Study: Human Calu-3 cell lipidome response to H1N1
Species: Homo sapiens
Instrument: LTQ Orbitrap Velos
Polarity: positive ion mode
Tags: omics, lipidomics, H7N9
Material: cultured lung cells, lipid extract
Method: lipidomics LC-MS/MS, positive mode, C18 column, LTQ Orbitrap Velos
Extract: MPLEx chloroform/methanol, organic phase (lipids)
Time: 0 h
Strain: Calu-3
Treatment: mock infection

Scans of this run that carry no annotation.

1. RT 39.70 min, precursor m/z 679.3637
MEDIUM (4-15%)	479.078, 367.174, 185.077, 446.119, 607.399, 282.866
STRONG (15-50%)	621.343, 537.135, 133.086
VERY STRONG (50-100%)	184.073

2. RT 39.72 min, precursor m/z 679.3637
STRONG (15-50%)	653.199, 395.340, 485.416, 537.061, 463.352
VERY STRONG (50-100%)	670.202, 661.246, 491.522, 619.086, 669.240

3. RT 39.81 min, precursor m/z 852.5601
MEDIUM (4-15%)	667.468, 416.180, 634.341, 754.562, 146.982, 135.961, 102.924, 784.411, 618.617
VERY STRONG (50-100%)	184.073

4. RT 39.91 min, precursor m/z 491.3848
MEDIUM (4-15%)	474.237, 391.272, 253.275, 343.210, 474.916
STRONG (15-50%)	446.309, 431.136, 445.078, 402.968
VERY STRONG (50-100%)	473.381

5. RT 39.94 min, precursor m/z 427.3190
WEAK (0-4%)	111.064, 410.240, 353.199, 367.060, 315.298, 267.766
MEDIUM (4-15%)	128.935, 409.241
STRONG (15-50%)	287.180
VERY STRONG (50-100%)	269.127

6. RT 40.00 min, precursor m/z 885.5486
WEAK (0-4%)	339.289, 283.019, 125.000, 823.956, 137.025, 363.864, 284.021
MEDIUM (4-15%)	185.076
STRONG (15-50%)	625.517
VERY STRONG (50-100%)	184.073

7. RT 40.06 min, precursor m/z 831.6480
MEDIUM (4-15%)	815.085, 677.597, 711.301
STRONG (15-50%)	813.551, 283.042, 571.478, 643.507, 772.644, 733.532
VERY STRONG (50-100%)	184.036

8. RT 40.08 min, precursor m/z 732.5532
MEDIUM (4-15%)	672.734, 542.390, 587.615, 706.264, 589.537, 676.312, 565.294, 629.778
STRONG (15-50%)	714.094
VERY STRONG (50-100%)	184.095

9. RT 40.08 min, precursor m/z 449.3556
MEDIUM (4-15%)	151.029, 360.890, 358.898, 419.783, 411.438
STRONG (15-50%)	149.023, 409.788, 150.026
VERY STRONG (50-100%)	329.242, 449.362

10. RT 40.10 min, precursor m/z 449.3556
STRONG (15-50%)	291.195, 141.076, 431.314, 142.051, 290.148, 307.247, 289.266
VERY STRONG (50-100%)	329.309, 309.154, 308.219

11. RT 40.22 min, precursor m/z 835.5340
MEDIUM (4-15%)	185.076, 534.933, 649.697, 408.025, 394.458, 331.664, 259.888
STRONG (15-50%)	652.600
VERY STRONG (50-100%)	748.494, 184.073

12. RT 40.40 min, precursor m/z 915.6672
MEDIUM (4-15%)	898.676, 829.375, 897.766, 839.655, 907.313, 856.544, 655.689, 757.049, 783.723
VERY STRONG (50-100%)	469.289

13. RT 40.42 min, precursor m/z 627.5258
WEAK (0-4%)	269.185, 288.239, 344.180, 553.257
MEDIUM (4-15%)	270.219, 567.279, 345.268
STRONG (15-50%)	339.229
VERY STRONG (50-100%)	340.297, 341.229

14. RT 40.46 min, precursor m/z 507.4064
MEDIUM (4-15%)	325.311, 433.341
STRONG (15-50%)	490.405, 477.154, 448.682, 446.894, 471.279, 449.883, 451.209
VERY STRONG (50-100%)	489.360

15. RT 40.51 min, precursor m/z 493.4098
WEAK (0-4%)	307.248, 435.360, 419.235, 446.729, 393.409, 484.540
MEDIUM (4-15%)	447.402, 433.435
STRONG (15-50%)	475.385
VERY STRONG (50-100%)	448.369

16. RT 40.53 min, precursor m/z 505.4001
STRONG (15-50%)	460.360, 488.145, 447.411, 429.150, 470.438, 353.271, 249.000, 411.180
VERY STRONG (50-100%)	487.381, 496.740

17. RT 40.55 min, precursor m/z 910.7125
MEDIUM (4-15%)	650.510, 628.530, 286.027, 649.511, 340.291, 265.008
STRONG (15-50%)	285.023, 284.022
VERY STRONG (50-100%)	283.018, 184.073

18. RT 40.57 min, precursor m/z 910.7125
MEDIUM (4-15%)	647.637, 823.621, 283.959, 285.102, 892.605, 893.719
STRONG (15-50%)	648.632, 649.548, 282.978
VERY STRONG (50-100%)	650.525

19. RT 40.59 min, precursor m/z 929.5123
WEAK (0-4%)	911.509, 625.309, 767.577, 912.710, 485.238, 687.868, 269.064
MEDIUM (4-15%)	665.628, 647.350
VERY STRONG (50-100%)	286.877

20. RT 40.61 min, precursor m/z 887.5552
MEDIUM (4-15%)	725.563, 283.033, 870.388
STRONG (15-50%)	869.570, 800.647, 626.668, 851.928, 603.602, 825.507
VERY STRONG (50-100%)	627.546

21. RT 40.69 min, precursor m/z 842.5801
STRONG (15-50%)	657.659, 806.726, 757.575, 184.160, 450.408, 449.252, 782.502
VERY STRONG (50-100%)	824.685, 783.646, 755.577

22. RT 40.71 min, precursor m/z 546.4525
MEDIUM (4-15%)	511.295, 346.210, 537.530, 470.299, 530.091, 461.764, 406.245
STRONG (15-50%)	528.300, 447.496
VERY STRONG (50-100%)	529.382

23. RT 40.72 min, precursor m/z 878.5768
MEDIUM (4-15%)	819.633, 146.982, 249.013, 342.977, 182.934, 141.068, 633.076, 430.812
STRONG (15-50%)	286.989
VERY STRONG (50-100%)	184.073

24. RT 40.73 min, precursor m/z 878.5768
MEDIUM (4-15%)	818.598, 860.423, 861.746, 758.703, 714.611
STRONG (15-50%)	287.003, 698.668, 791.522, 676.702
VERY STRONG (50-100%)	819.717

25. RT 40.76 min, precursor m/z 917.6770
MEDIUM (4-15%)	900.388, 675.498, 857.668, 795.539, 829.921
STRONG (15-50%)	830.683, 899.510, 471.327
VERY STRONG (50-100%)	470.382, 469.462

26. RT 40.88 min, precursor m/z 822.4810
MEDIUM (4-15%)	722.427, 440.431, 588.761, 724.545, 805.682
STRONG (15-50%)	300.092, 763.514, 543.128, 701.107
VERY STRONG (50-100%)	518.357

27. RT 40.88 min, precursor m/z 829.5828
WEAK (0-4%)	493.085, 109.978, 218.178, 332.891, 220.818, 263.765, 708.915
MEDIUM (4-15%)	185.076
VERY STRONG (50-100%)	184.073, 219.174

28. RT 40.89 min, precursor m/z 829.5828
STRONG (15-50%)	628.237, 755.452, 473.347, 466.374, 811.234, 786.633, 457.257, 787.271, 773.505
VERY STRONG (50-100%)	809.560

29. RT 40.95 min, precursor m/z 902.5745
STRONG (15-50%)	684.180, 843.709, 849.576, 847.570, 815.565, 717.706, 466.165, 782.769
VERY STRONG (50-100%)	842.325, 902.576

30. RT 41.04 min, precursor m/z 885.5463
MEDIUM (4-15%)	449.132, 185.077, 603.526, 285.022, 339.289
STRONG (15-50%)	625.516, 284.021, 219.174
VERY STRONG (50-100%)	184.073, 283.019

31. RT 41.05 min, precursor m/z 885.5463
MEDIUM (4-15%)	624.578, 649.267, 603.585, 284.972, 283.970
STRONG (15-50%)	667.410, 282.975, 867.517, 449.094
VERY STRONG (50-100%)	625.543

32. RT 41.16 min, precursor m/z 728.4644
STRONG (15-50%)	668.512, 509.678, 717.353, 184.052, 711.113, 545.548, 715.416, 671.608, 719.473
VERY STRONG (50-100%)	669.442

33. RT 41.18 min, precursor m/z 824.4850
STRONG (15-50%)	765.662, 806.099, 606.468, 300.182, 641.646, 386.141
VERY STRONG (50-100%)	805.354, 803.297, 807.350, 808.246

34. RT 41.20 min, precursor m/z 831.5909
STRONG (15-50%)	808.175, 613.384, 802.345, 614.456
VERY STRONG (50-100%)	807.207, 184.084, 805.342, 219.186, 629.385, 772.490

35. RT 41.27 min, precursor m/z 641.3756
STRONG (15-50%)	283.335, 605.555, 563.098, 581.367, 469.473, 620.095, 395.183
VERY STRONG (50-100%)	195.036, 623.331, 624.505

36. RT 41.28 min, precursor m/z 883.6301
WEAK (0-4%)	441.268, 265.036
MEDIUM (4-15%)	842.490, 641.660, 664.331, 446.262
STRONG (15-50%)	601.520, 665.387
VERY STRONG (50-100%)	282.989, 623.612

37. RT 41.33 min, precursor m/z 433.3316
WEAK (0-4%)	320.922, 106.888, 212.946, 199.851, 100.989, 268.285
MEDIUM (4-15%)	208.953
STRONG (15-50%)	149.023, 210.950
VERY STRONG (50-100%)	98.984

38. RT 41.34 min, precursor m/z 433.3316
MEDIUM (4-15%)	289.066, 210.920, 208.979, 397.036, 415.265, 172.841
STRONG (15-50%)	318.928, 433.328
VERY STRONG (50-100%)	322.944, 320.848

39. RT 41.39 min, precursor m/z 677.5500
WEAK (0-4%)	125.000
MEDIUM (4-15%)	186.077
STRONG (15-50%)	185.077
VERY STRONG (50-100%)	184.073

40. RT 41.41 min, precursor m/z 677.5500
WEAK (0-4%)	432.154, 661.441, 650.445, 660.510, 619.366
MEDIUM (4-15%)	186.027, 659.657, 459.221
STRONG (15-50%)	185.027
VERY STRONG (50-100%)	184.006

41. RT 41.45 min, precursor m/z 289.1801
MEDIUM (4-15%)	222.922, 253.142, 243.228, 128.974
STRONG (15-50%)	219.097, 228.175, 248.763, 270.245, 107.082
VERY STRONG (50-100%)	271.191

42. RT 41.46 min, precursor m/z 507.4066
STRONG (15-50%)	224.989, 490.419, 498.709, 462.199, 451.259, 448.420, 477.183, 270.107, 463.447
VERY STRONG (50-100%)	489.459

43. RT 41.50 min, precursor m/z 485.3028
VERY STRONG (50-100%)	468.235, 400.359, 367.284, 478.199, 268.027, 171.091, 341.253, 478.912, 213.188, 387.238

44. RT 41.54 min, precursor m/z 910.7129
STRONG (15-50%)	822.073, 606.703, 681.060, 649.542, 698.545, 323.265
VERY STRONG (50-100%)	650.733, 793.296, 824.808, 893.752

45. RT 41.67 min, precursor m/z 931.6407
STRONG (15-50%)	688.699, 811.884
VERY STRONG (50-100%)	286.956, 913.636, 671.440, 895.699, 809.590, 871.687, 846.534, 847.277

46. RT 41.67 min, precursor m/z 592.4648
MEDIUM (4-15%)	125.000
STRONG (15-50%)	592.469, 184.073
VERY STRONG (50-100%)	104.107

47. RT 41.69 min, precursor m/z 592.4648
STRONG (15-50%)	505.391, 548.913, 310.099, 253.254, 582.955, 548.281, 137.055
VERY STRONG (50-100%)	574.783, 309.362, 573.683

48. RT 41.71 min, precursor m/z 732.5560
STRONG (15-50%)	688.465, 477.277, 689.606, 379.356, 715.723, 533.907, 644.213, 704.651, 335.232
VERY STRONG (50-100%)	184.047

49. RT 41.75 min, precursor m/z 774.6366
STRONG (15-50%)	772.957, 655.522, 578.217, 675.481, 689.932, 757.662, 772.339, 415.707
VERY STRONG (50-100%)	718.404, 733.020

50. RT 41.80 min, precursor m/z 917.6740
WEAK (0-4%)	830.696, 881.525, 611.301, 899.473, 287.014
VERY STRONG (50-100%)	470.371, 469.350, 471.358

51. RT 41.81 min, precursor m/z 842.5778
STRONG (15-50%)	184.028, 783.614, 755.670, 797.218
VERY STRONG (50-100%)	500.595, 680.587, 518.506, 824.534, 657.622, 662.511

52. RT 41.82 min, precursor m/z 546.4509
MEDIUM (4-15%)	487.083, 447.424, 439.278, 451.027, 530.491
STRONG (15-50%)	528.887, 462.083, 406.444
VERY STRONG (50-100%)	529.512, 346.210

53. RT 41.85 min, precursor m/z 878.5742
MEDIUM (4-15%)	815.957, 869.043
STRONG (15-50%)	791.710, 860.283, 835.809, 834.296, 856.572, 862.438
VERY STRONG (50-100%)	819.710, 793.559

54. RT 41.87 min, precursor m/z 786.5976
MEDIUM (4-15%)	726.478, 756.521, 492.469, 730.463, 743.536, 185.045
STRONG (15-50%)	768.598, 727.533, 603.446
VERY STRONG (50-100%)	184.045

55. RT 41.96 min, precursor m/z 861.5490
STRONG (15-50%)	731.495, 816.982, 742.004, 776.513, 605.368, 537.508, 849.527, 852.284
VERY STRONG (50-100%)	774.653, 843.638

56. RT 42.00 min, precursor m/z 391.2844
MEDIUM (4-15%)	349.982, 265.145, 335.289
STRONG (15-50%)	167.005, 355.160, 373.395, 261.084, 350.868
VERY STRONG (50-100%)	279.168, 149.038

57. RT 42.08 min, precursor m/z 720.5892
STRONG (15-50%)	559.551, 697.009, 663.309, 623.042, 699.221, 703.795
VERY STRONG (50-100%)	184.107, 597.552, 641.148, 660.884

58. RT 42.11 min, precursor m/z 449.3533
MEDIUM (4-15%)	308.229, 86.097, 100.128, 432.658
STRONG (15-50%)	141.087, 142.147, 309.193, 289.195
VERY STRONG (50-100%)	290.211, 291.178

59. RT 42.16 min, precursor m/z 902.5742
STRONG (15-50%)	815.586, 502.444, 888.645, 786.809, 892.890, 751.474, 572.597, 883.914, 763.543
VERY STRONG (50-100%)	884.683

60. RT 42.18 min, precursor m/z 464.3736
MEDIUM (4-15%)	419.331, 435.042, 418.672, 429.518, 426.274, 448.428, 407.145
STRONG (15-50%)	447.478, 171.112
VERY STRONG (50-100%)	464.370

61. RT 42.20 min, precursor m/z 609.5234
STRONG (15-50%)	157.104, 227.184, 523.887, 189.162, 155.171
VERY STRONG (50-100%)	225.257, 281.285, 591.983, 355.160, 293.355

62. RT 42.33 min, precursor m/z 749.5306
MEDIUM (4-15%)	339.411, 651.818, 625.417
STRONG (15-50%)	732.547, 731.390, 184.056, 626.686
VERY STRONG (50-100%)	749.524, 496.448, 691.577

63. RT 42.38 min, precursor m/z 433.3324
WEAK (0-4%)	322.915, 320.919, 212.947, 313.273
MEDIUM (4-15%)	149.023
STRONG (15-50%)	210.950, 208.953
VERY STRONG (50-100%)	98.984

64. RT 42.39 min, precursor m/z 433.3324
MEDIUM (4-15%)	302.924, 418.162, 367.271
STRONG (15-50%)	390.982, 313.288, 338.273, 365.844
VERY STRONG (50-100%)	320.948, 322.950, 318.932

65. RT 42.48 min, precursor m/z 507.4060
MEDIUM (4-15%)	477.218, 498.457, 404.153, 451.314
STRONG (15-50%)	490.366, 225.048, 471.413, 449.739, 419.403
VERY STRONG (50-100%)	489.436

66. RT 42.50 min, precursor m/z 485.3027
STRONG (15-50%)	425.816, 439.338, 468.449, 228.088, 329.265, 337.200, 449.495, 359.287, 437.391
VERY STRONG (50-100%)	467.470

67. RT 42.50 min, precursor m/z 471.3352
WEAK (0-4%)	171.005, 172.010, 268.991
MEDIUM (4-15%)	330.175, 329.172, 331.178
VERY STRONG (50-100%)	471.335

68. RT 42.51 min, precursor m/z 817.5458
WEAK (0-4%)	813.888, 732.483, 140.900
MEDIUM (4-15%)	198.975, 667.377, 256.901
STRONG (15-50%)	219.174, 283.017, 185.076
VERY STRONG (50-100%)	184.073

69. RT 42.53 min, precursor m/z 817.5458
MEDIUM (4-15%)	799.656, 535.639, 743.626, 732.296, 413.277, 694.416, 548.378, 663.438
STRONG (15-50%)	758.623
VERY STRONG (50-100%)	817.542

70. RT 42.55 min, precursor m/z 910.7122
STRONG (15-50%)	859.039, 628.780, 875.159, 651.449, 607.227, 853.876, 855.303, 283.113
VERY STRONG (50-100%)	650.655, 725.725

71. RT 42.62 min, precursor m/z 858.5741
MEDIUM (4-15%)	773.366, 841.443, 771.547, 503.256
STRONG (15-50%)	598.623, 282.997, 673.529, 840.538, 799.638
VERY STRONG (50-100%)	183.987

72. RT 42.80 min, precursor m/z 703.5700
MEDIUM (4-15%)	184.138, 476.322, 421.305, 578.633, 614.640, 584.673
STRONG (15-50%)	389.734, 505.426, 675.069
VERY STRONG (50-100%)	684.847

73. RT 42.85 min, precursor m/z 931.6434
MEDIUM (4-15%)	671.451, 649.345, 689.718, 485.032, 872.079, 675.386, 288.875, 764.486
STRONG (15-50%)	913.495
VERY STRONG (50-100%)	286.958

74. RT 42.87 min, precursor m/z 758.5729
WEAK (0-4%)	698.373, 341.070, 504.294
MEDIUM (4-15%)	281.006, 429.150, 699.578, 339.288
STRONG (15-50%)	740.664, 503.113
VERY STRONG (50-100%)	183.982

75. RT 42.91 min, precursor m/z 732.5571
STRONG (15-50%)	714.890, 532.505, 193.134, 310.292, 496.261, 326.283, 430.238, 608.266
VERY STRONG (50-100%)	610.417, 184.032

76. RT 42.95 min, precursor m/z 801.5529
MEDIUM (4-15%)	741.646, 727.671, 309.258, 583.483, 757.514
STRONG (15-50%)	184.061, 305.997, 698.447, 219.171
VERY STRONG (50-100%)	783.477

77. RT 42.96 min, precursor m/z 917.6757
WEAK (0-4%)	286.954, 830.648, 819.570, 283.033
MEDIUM (4-15%)	635.607, 657.546, 899.776
VERY STRONG (50-100%)	470.336, 469.355, 471.332

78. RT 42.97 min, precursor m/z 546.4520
MEDIUM (4-15%)	447.416, 345.282, 458.089, 519.305, 406.277, 489.599, 502.657
STRONG (15-50%)	528.483, 346.222
VERY STRONG (50-100%)	529.384

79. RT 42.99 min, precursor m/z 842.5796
STRONG (15-50%)	782.517, 786.454
VERY STRONG (50-100%)	768.496, 306.057, 824.548, 757.584, 518.566, 783.666, 657.828, 500.787

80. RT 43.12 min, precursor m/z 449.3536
MEDIUM (4-15%)	309.248, 86.094, 143.185, 308.302, 149.091
STRONG (15-50%)	289.021, 142.088
VERY STRONG (50-100%)	290.123, 291.234, 141.112

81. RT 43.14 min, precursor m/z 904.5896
WEAK (0-4%)	568.116, 540.498, 823.658, 838.483, 483.168
MEDIUM (4-15%)	481.228, 463.222
STRONG (15-50%)	184.073, 286.989
VERY STRONG (50-100%)	819.510

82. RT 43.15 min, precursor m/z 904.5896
MEDIUM (4-15%)	886.582, 845.625, 820.319, 817.534, 286.948, 841.531, 887.401, 868.656, 882.239
VERY STRONG (50-100%)	819.528

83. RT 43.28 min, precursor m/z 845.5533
MEDIUM (4-15%)	283.018, 185.076, 283.281, 282.277, 253.272, 287.235, 252.264
VERY STRONG (50-100%)	184.073, 264.268, 265.272

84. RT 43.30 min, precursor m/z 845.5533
STRONG (15-50%)	264.255, 758.542, 785.363, 660.659
VERY STRONG (50-100%)	505.311, 521.504, 503.652, 520.454, 585.583, 803.462

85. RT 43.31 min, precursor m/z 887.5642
MEDIUM (4-15%)	185.076, 283.019, 419.371, 107.085, 794.012, 281.885, 287.774, 358.658, 125.001
VERY STRONG (50-100%)	184.073

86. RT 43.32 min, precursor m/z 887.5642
STRONG (15-50%)	813.493, 645.652, 742.082, 347.256, 531.312, 864.103
VERY STRONG (50-100%)	869.538, 802.639, 827.561, 627.622

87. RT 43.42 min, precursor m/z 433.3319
WEAK (0-4%)	212.947, 149.023, 172.977
MEDIUM (4-15%)	320.919, 322.916
STRONG (15-50%)	210.950, 208.953
VERY STRONG (50-100%)	98.984

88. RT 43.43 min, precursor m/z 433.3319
WEAK (0-4%)	99.048, 318.916, 345.051, 275.098, 289.255, 389.312
MEDIUM (4-15%)	210.888, 322.042
STRONG (15-50%)	322.945
VERY STRONG (50-100%)	320.955

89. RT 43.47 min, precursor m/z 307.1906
MEDIUM (4-15%)	289.171, 280.951
STRONG (15-50%)	167.068, 141.127, 286.214, 292.012, 247.167
VERY STRONG (50-100%)	149.014

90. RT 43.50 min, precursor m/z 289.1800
MEDIUM (4-15%)	107.120
STRONG (15-50%)	243.202, 261.189, 228.157, 193.129, 225.186, 229.112, 185.226
VERY STRONG (50-100%)	271.305, 106.038

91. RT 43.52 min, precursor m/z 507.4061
MEDIUM (4-15%)	498.935, 396.706, 422.282, 451.289, 236.143
STRONG (15-50%)	449.276, 463.296, 462.292, 225.047
VERY STRONG (50-100%)	489.396

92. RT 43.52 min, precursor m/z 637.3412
MEDIUM (4-15%)	367.203, 311.140, 393.086, 375.112, 337.192
STRONG (15-50%)	431.174, 525.180, 184.073
VERY STRONG (50-100%)	637.342, 581.242

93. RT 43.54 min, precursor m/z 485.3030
STRONG (15-50%)	329.171, 208.853, 249.049, 258.998, 228.234, 469.234
VERY STRONG (50-100%)	344.194, 343.185, 330.173

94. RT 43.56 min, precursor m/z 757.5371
MEDIUM (4-15%)	359.027, 281.050, 265.252, 185.077, 195.003, 415.035
STRONG (15-50%)	155.010, 299.061
VERY STRONG (50-100%)	184.073, 339.289

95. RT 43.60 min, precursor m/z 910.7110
WEAK (0-4%)	522.597
MEDIUM (4-15%)	628.538, 650.503, 381.021, 307.204, 447.342, 754.361
STRONG (15-50%)	184.073, 284.022
VERY STRONG (50-100%)	283.019

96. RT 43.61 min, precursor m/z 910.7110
MEDIUM (4-15%)	668.628, 892.605, 651.218, 284.045, 463.329, 884.478
STRONG (15-50%)	628.606, 649.586
VERY STRONG (50-100%)	650.527, 283.016

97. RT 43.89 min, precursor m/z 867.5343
WEAK (0-4%)	401.336, 782.628, 586.279, 687.576, 581.482, 705.613
MEDIUM (4-15%)	625.576
STRONG (15-50%)	282.962
VERY STRONG (50-100%)	585.562, 607.561

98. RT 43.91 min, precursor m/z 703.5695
STRONG (15-50%)	585.123, 616.025
VERY STRONG (50-100%)	685.562, 644.479, 549.217, 321.243, 643.548, 686.565, 604.478, 684.147

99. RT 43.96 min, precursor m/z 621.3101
WEAK (0-4%)	241.131, 453.206, 434.066
MEDIUM (4-15%)	433.192, 271.185, 335.177, 602.633
STRONG (15-50%)	509.242
VERY STRONG (50-100%)	621.306, 565.326

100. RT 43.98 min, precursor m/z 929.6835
MEDIUM (4-15%)	287.061, 842.822
STRONG (15-50%)	666.434, 911.443, 687.432, 869.578, 844.552
VERY STRONG (50-100%)	665.491, 483.449, 469.343

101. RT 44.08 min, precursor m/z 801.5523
MEDIUM (4-15%)	618.454
STRONG (15-50%)	219.128, 784.562, 781.546, 742.651, 305.936, 462.536, 745.546
VERY STRONG (50-100%)	184.078, 783.713

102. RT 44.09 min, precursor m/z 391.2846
MEDIUM (4-15%)	346.287
STRONG (15-50%)	373.452, 161.140, 374.276, 185.069, 317.727, 173.027
VERY STRONG (50-100%)	209.092, 335.188

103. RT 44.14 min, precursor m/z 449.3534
MEDIUM (4-15%)	143.106, 308.187, 309.236, 85.065, 100.078
STRONG (15-50%)	141.152, 142.081, 289.153
VERY STRONG (50-100%)	291.137, 290.211

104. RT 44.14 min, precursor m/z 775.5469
MEDIUM (4-15%)	477.204, 758.758, 732.589, 371.251, 677.610, 731.122, 722.446, 690.468
STRONG (15-50%)	757.537
VERY STRONG (50-100%)	184.000

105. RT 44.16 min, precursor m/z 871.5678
MEDIUM (4-15%)	505.280, 589.543, 811.826, 841.920, 720.583, 629.446
STRONG (15-50%)	853.458, 812.765
VERY STRONG (50-100%)	611.527, 282.989

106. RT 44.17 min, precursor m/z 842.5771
STRONG (15-50%)	769.508, 500.518, 657.624, 757.502, 810.621, 782.410
VERY STRONG (50-100%)	783.578, 824.543, 768.404, 184.052

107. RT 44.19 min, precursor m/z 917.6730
MEDIUM (4-15%)	854.576, 900.446
STRONG (15-50%)	899.454, 469.426, 471.338, 917.668, 830.700, 675.551, 286.975
VERY STRONG (50-100%)	470.414

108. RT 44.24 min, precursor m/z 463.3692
MEDIUM (4-15%)	224.979, 142.152, 352.375, 137.930, 295.182, 166.032
STRONG (15-50%)	151.027
VERY STRONG (50-100%)	149.023, 150.027, 463.375

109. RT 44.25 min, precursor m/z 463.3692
STRONG (15-50%)	308.207, 141.114, 309.103, 305.200, 322.305, 304.230
VERY STRONG (50-100%)	445.449, 446.147, 323.233, 291.193

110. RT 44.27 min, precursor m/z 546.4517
WEAK (0-4%)	371.037, 470.291, 427.503
MEDIUM (4-15%)	346.146, 488.317, 502.332, 537.753
STRONG (15-50%)	528.485, 447.410
VERY STRONG (50-100%)	529.389

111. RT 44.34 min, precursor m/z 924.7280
STRONG (15-50%)	865.650, 763.606, 886.523, 706.468, 640.122, 582.281, 892.695
VERY STRONG (50-100%)	664.643, 906.495, 682.590

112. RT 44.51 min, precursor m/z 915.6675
WEAK (0-4%)	898.661
MEDIUM (4-15%)	897.633, 651.592, 871.800, 828.414, 852.731, 268.937, 673.494
VERY STRONG (50-100%)	286.967, 469.340

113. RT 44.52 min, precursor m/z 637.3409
WEAK (0-4%)	431.806, 385.300
MEDIUM (4-15%)	367.207, 311.171, 353.234, 417.200, 337.234
STRONG (15-50%)	375.080, 581.281
VERY STRONG (50-100%)	431.167

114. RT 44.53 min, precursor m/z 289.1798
MEDIUM (4-15%)	214.224, 107.054, 272.180, 225.019, 261.188
STRONG (15-50%)	229.225, 253.214, 106.147, 215.185
VERY STRONG (50-100%)	271.266

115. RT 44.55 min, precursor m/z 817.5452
STRONG (15-50%)	757.449, 561.151, 599.312, 626.300, 755.757, 535.724, 576.330, 634.719
VERY STRONG (50-100%)	758.487, 799.511

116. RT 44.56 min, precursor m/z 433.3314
WEAK (0-4%)	149.023
MEDIUM (4-15%)	320.919, 322.916, 212.947
STRONG (15-50%)	210.950, 208.953
VERY STRONG (50-100%)	98.984

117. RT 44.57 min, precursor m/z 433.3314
WEAK (0-4%)	210.812
MEDIUM (4-15%)	289.146, 321.974, 318.892, 275.156, 415.267, 208.888, 127.050
VERY STRONG (50-100%)	320.875, 322.883

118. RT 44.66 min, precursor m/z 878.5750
MEDIUM (4-15%)	832.674, 594.150, 612.708, 790.510, 693.515, 775.447
STRONG (15-50%)	791.606, 860.501, 184.050
VERY STRONG (50-100%)	819.657
